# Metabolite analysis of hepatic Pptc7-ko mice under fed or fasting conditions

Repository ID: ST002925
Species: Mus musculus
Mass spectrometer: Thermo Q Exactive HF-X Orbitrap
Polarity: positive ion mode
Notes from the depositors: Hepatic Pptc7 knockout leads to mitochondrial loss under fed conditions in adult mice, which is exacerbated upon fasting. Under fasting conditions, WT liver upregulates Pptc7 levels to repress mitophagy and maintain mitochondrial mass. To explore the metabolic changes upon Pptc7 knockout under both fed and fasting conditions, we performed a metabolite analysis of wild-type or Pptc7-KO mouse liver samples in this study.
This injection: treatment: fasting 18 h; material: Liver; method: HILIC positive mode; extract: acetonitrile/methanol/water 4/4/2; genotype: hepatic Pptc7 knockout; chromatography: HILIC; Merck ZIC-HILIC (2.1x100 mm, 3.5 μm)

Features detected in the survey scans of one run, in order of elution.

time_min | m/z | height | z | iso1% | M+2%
9.83 | 155.042 | 9.2e5 | - | - | -
9.83 | 138.058 | 8.1e5 | - | - | -
9.83 | 80.050 | 4.8e5 | - | - | -
9.83 | 173.092 | 3.9e5 | - | - | -
9.84 | 120.048 | 3.5e5 | - | - | -
9.86 | 143.081 | 1.7e6 | 1 | 8 | -
9.86 | 721.506 | 1.7e6 | - | - | -
9.86 | 123.055 | 9.2e5 | 1 | 6 | -
9.86 | 298.164 | 3.8e5 | - | - | -
9.87 | 978.318 | 2.9e6 | 1 | 41 | 13
9.87 | 101.071 | 6.1e5 | - | - | -
9.87 | 473.264 | 5.1e5 | 1 | 29 | -
9.87 | 221.003 | 4.6e5 | - | - | -
9.88 | 416.263 | 7.9e5 | 1 | 24 | -
9.88 | 320.206 | 6.0e5 | 1 | 18 | -
9.88 | 230.247 | 5.6e5 | 1 | 18 | -
9.88 | 241.154 | 5.4e5 | 1 | 16 | -
9.88 | 130.159 | 5.1e5 | - | - | -
9.88 | 460.269 | 4.7e5 | 1 | 30 | -
9.88 | 426.357 | 4.0e5 | - | - | -
9.88 | 97.076 | 3.6e5 | - | - | -
9.89 | 976.303 | 3.8e6 | 1 | 38 | -
9.89 | 144.982 | 2.2e6 | 1 | 5 | 41
9.89 | 190.025 | 1.4e6 | - | - | -
9.89 | 370.222 | 9.7e5 | 1 | 19 | -
9.89 | 274.273 | 9.3e5 | 1 | 20 | -
9.89 | 708.511 | 7.2e5 | 1 | 56 | 15
9.89 | 998.286 | 5.4e5 | 1 | 46 | -
9.89 | 360.237 | 3.7e5 | - | - | -
9.90 | 176.164 | 1.6e6 | 1 | 10 | -
9.90 | 974.288 | 1.4e6 | 1 | 39 | -
9.90 | 153.033 | 9.4e5 | - | - | -
9.90 | 261.144 | 8.8e5 | - | - | -
9.91 | 780.550 | 1.9e6 | 1 | 44 | -
9.91 | 950.287 | 1.6e6 | 1 | 35 | 11
9.91 | 828.550 | 7.8e5 | 1 | 47 | -
9.91 | 804.550 | 7.5e5 | - | - | -
9.91 | 115.123 | 4.9e5 | - | - | -
9.92 | 116.107 | 4.9e5 | - | - | -
9.92 | 69.045 | 4.2e5 | - | - | -
9.93 | 948.272 | 8.5e5 | 1 | 45 | -
9.95 | 359.103 | 2.7e6 | 1 | 11 | 5
9.95 | 247.057 | 1.2e6 | - | - | -
9.95 | 132.076 | 5.8e5 | - | - | -
9.95 | 111.055 | 3.8e5 | - | - | -
9.95 | 120.081 | 3.4e5 | - | - | -
9.96 | 186.112 | 1.3e6 | 1 | 9 | -
9.96 | 381.085 | 7.7e5 | 1 | 11 | -
9.96 | 241.029 | 7.0e5 | 1 | 8 | -
9.96 | 261.126 | 3.8e5 | - | - | -
9.97 | 136.062 | 2.7e6 | 1 | 6 | -
9.97 | 148.096 | 2.6e6 | 1 | 5 | -
9.97 | 808.145 | 1.8e6 | 1 | 35 | 10
9.97 | 356.206 | 1.3e6 | 1 | 21 | -
9.97 | 922.256 | 8.8e5 | 1 | 32 | 15
9.97 | 830.126 | 6.3e5 | 1 | 34 | -
9.97 | 315.108 | 5.6e5 | - | - | -
9.97 | 414.248 | 4.6e5 | 1 | 19 | -
9.97 | 302.141 | 3.4e5 | - | - | -
9.98 | 189.123 | 3.6e6 | 1 | 9 | -
9.98 | 588.109 | 1.5e6 | 1 | 21 | -
9.98 | 211.105 | 1.2e6 | 1 | 9 | -
9.98 | 70.066 | 1.0e6 | - | - | -
9.98 | 84.081 | 6.0e5 | - | - | -
9.98 | 137.071 | 3.7e5 | - | - | -
9.99 | 146.081 | 4.2e6 | 1 | 5 | -
9.99 | 183.043 | 6.0e5 | - | - | -
10.00 | 232.154 | 1.3e6 | 1 | 14 | -
10.00 | 100.076 | 5.4e5 | - | - | -
10.00 | 288.289 | 4.6e5 | - | - | -
10.00 | 768.531 | 4.0e5 | 1 | 41 | -
10.02 | 100.087 | 7.6e5 | - | - | -
10.02 | 113.107 | 4.6e5 | - | - | -
10.02 | 69.045 | 4.4e5 | - | - | -
10.03 | 780.550 | 1.4e6 | - | - | -
10.03 | 129.102 | 4.8e5 | - | - | -
10.04 | 102.092 | 1.2e6 | - | - | -
10.04 | 190.118 | 1.2e6 | - | - | -
10.04 | 305.047 | 8.8e5 | - | - | -
10.05 | 143.081 | 1.9e6 | 1 | 6 | -
10.05 | 358.222 | 1.5e6 | - | - | -
10.05 | 164.074 | 1.2e6 | - | - | -
10.05 | 147.047 | 1.1e6 | - | - | -
10.05 | 358.294 | 1.0e6 | 1 | 18 | -
10.06 | 161.092 | 3.0e6 | - | - | -
10.06 | 246.021 | 1.2e6 | - | - | -
10.06 | 157.061 | 1.1e6 | - | - | -
10.06 | 147.022 | 6.7e5 | - | - | -
10.06 | 894.225 | 5.1e5 | - | - | -
10.07 | 126.113 | 4.3e6 | - | - | -
10.07 | 125.929 | 3.3e6 | - | - | -
10.07 | 212.095 | 2.7e6 | - | - | -
10.07 | 134.081 | 2.5e6 | - | - | -
10.07 | 204.312 | 2.1e6 | - | - | -
10.07 | 189.030 | 2.0e6 | - | - | -
10.07 | 234.076 | 1.3e6 | - | - | -
10.07 | 648.061 | 9.9e5 | - | - | -
10.07 | 144.065 | 8.0e5 | - | - | -
10.07 | 330.009 | 8.0e5 | - | - | -
10.07 | 413.996 | 7.9e5 | - | - | -
10.07 | 127.050 | 6.0e5 | - | - | -
10.07 | 585.554 | 5.4e5 | - | - | -
10.07 | 476.228 | 5.3e5 | - | - | -
10.07 | 539.021 | 4.4e5 | - | - | -
10.07 | 166.907 | 4.2e5 | - | - | -
10.07 | 162.076 | 4.1e5 | - | - | -
10.08 | 129.021 | 1.2e6 | - | - | -
10.08 | 804.549 | 9.3e5 | - | - | -
10.08 | 302.086 | 8.0e5 | - | - | -
10.08 | 781.553 | 7.3e5 | - | - | -
10.08 | 163.977 | 6.8e5 | - | - | -
10.08 | 170.047 | 4.4e5 | - | - | -
10.09 | 398.032 | 4.2e6 | 1 | 9 | 12
10.09 | 156.042 | 1.4e6 | - | - | -
10.09 | 273.018 | 7.5e5 | - | - | -
10.09 | 950.604 | 4.7e5 | - | - | -
10.09 | 354.078 | 4.5e5 | - | - | -
10.09 | 824.591 | 4.4e5 | - | - | -
10.09 | 637.070 | 4.3e5 | - | - | -
10.09 | 887.599 | 3.5e5 | 2 | 117 | -
10.10 | 126.055 | 1.8e6 | - | - | -
10.10 | 125.676 | 1.7e6 | - | - | -
10.10 | 126.369 | 1.7e6 | - | - | -
10.10 | 125.996 | 9.4e5 | - | - | -
10.10 | 689.586 | 8.8e5 | - | - | -
10.10 | 395.024 | 6.0e5 | - | - | -
10.11 | 393.077 | 1.7e6 | - | - | -
10.11 | 939.117 | 6.9e5 | 2 | 116 | -
10.11 | 822.114 | 6.7e5 | - | - | -
10.11 | 332.517 | 4.1e5 | - | - | -
10.12 | 127.019 | 4.0e6 | - | - | -
10.12 | 204.313 | 2.5e6 | - | - | -
10.12 | 938.615 | 1.2e6 | 1 | 65 | 35
10.12 | 768.120 | 1.1e6 | 1 | 49 | -
10.12 | 697.100 | 1.0e6 | 1 | 63 | -
10.12 | 168.045 | 1.0e6 | - | - | -
10.12 | 168.048 | 9.3e5 | - | - | -
10.12 | 759.571 | 8.2e5 | - | - | -
10.12 | 505.057 | 7.3e5 | - | - | -
10.12 | 643.105 | 7.3e5 | - | - | -
10.12 | 885.619 | 7.3e5 | - | - | -
10.12 | 884.621 | 7.1e5 | - | - | -
10.12 | 825.591 | 3.8e5 | - | - | -
10.12 | 255.028 | 3.5e5 | - | - | -
10.12 | 630.073 | 9.2e5 | - | - | -
10.12 | 823.113 | 8.5e5 | - | - | -
10.12 | 876.609 | 8.5e5 | 1 | 82 | -
10.12 | 947.128 | 8.3e5 | 1 | 65 | -
10.12 | 815.598 | 4.8e5 | - | - | -
10.12 | 171.079 | 4.0e5 | - | - | -
10.13 | 813.601 | 2.0e6 | 2 | 54 | -
10.13 | 149.038 | 1.5e6 | - | - | -
10.13 | 688.586 | 1.5e6 | - | - | -
10.13 | 80.964 | 7.9e5 | - | - | -
10.13 | 270.010 | 7.5e5 | - | - | -
10.13 | 893.135 | 6.3e5 | - | - | -
10.13 | 755.088 | 6.1e5 | - | - | -
10.13 | 699.577 | 6.0e5 | - | - | -
10.13 | 689.088 | 5.8e5 | - | - | -
10.13 | 110.007 | 5.1e5 | - | - | -
10.14 | 145.105 | 3.9e5 | - | - | -
10.15 | 125.947 | 8.2e5 | - | - | -
10.16 | 350.101 | 1.3e6 | - | - | -
10.16 | 788.131 | 6.8e5 | - | - | -
10.16 | 230.044 | 5.1e5 | - | - | -
10.17 | 407.238 | 1.8e6 | - | - | -
10.17 | 413.089 | 1.7e6 | - | - | -
10.17 | 663.117 | 1.5e6 | - | - | -
10.18 | 126.055 | 3.5e6 | - | - | -
10.18 | 866.192 | 7.9e5 | - | - | -
10.18 | 271.067 | 6.7e5 | - | - | -
10.19 | 346.222 | 2.8e6 | 1 | 20 | -
10.19 | 282.099 | 8.3e5 | - | - | -
10.19 | 378.132 | 4.0e5 | - | - | -
10.19 | 84.081 | 3.6e5 | - | - | -
10.20 | 168.032 | 3.1e6 | - | - | -
10.20 | 204.838 | 2.2e6 | - | - | -
10.20 | 203.411 | 2.1e6 | - | - | -
10.20 | 74.097 | 2.0e6 | - | - | -
10.20 | 367.149 | 1.9e6 | - | - | -
10.20 | 596.076 | 1.4e6 | - | - | -
10.20 | 304.299 | 1.4e6 | - | - | -
10.20 | 148.097 | 6.6e5 | - | - | -
10.20 | 861.159 | 6.5e5 | - | - | -
10.20 | 100.112 | 5.1e5 | - | - | -
10.20 | 783.570 | 3.6e5 | - | - | -
10.21 | 185.960 | 3.8e6 | - | - | -
10.21 | 610.975 | 2.3e6 | - | - | -
10.21 | 479.952 | 2.1e6 | - | - | -
10.21 | 332.955 | 2.1e6 | - | - | -
10.21 | 758.567 | 1.6e6 | - | - | -
10.21 | 575.141 | 1.5e6 | - | - | -
10.21 | 252.053 | 1.2e6 | - | - | -
10.21 | 626.948 | 1.1e6 | - | - | -
10.21 | 171.981 | 1.0e6 | - | - | -
10.21 | 806.566 | 1.0e6 | 1 | 44 | -
10.21 | 332.038 | 5.5e5 | - | - | -
10.21 | 760.579 | 4.7e5 | - | - | -
10.21 | 160.108 | 4.2e5 | - | - | -
10.21 | 426.357 | 4.0e5 | - | - | -
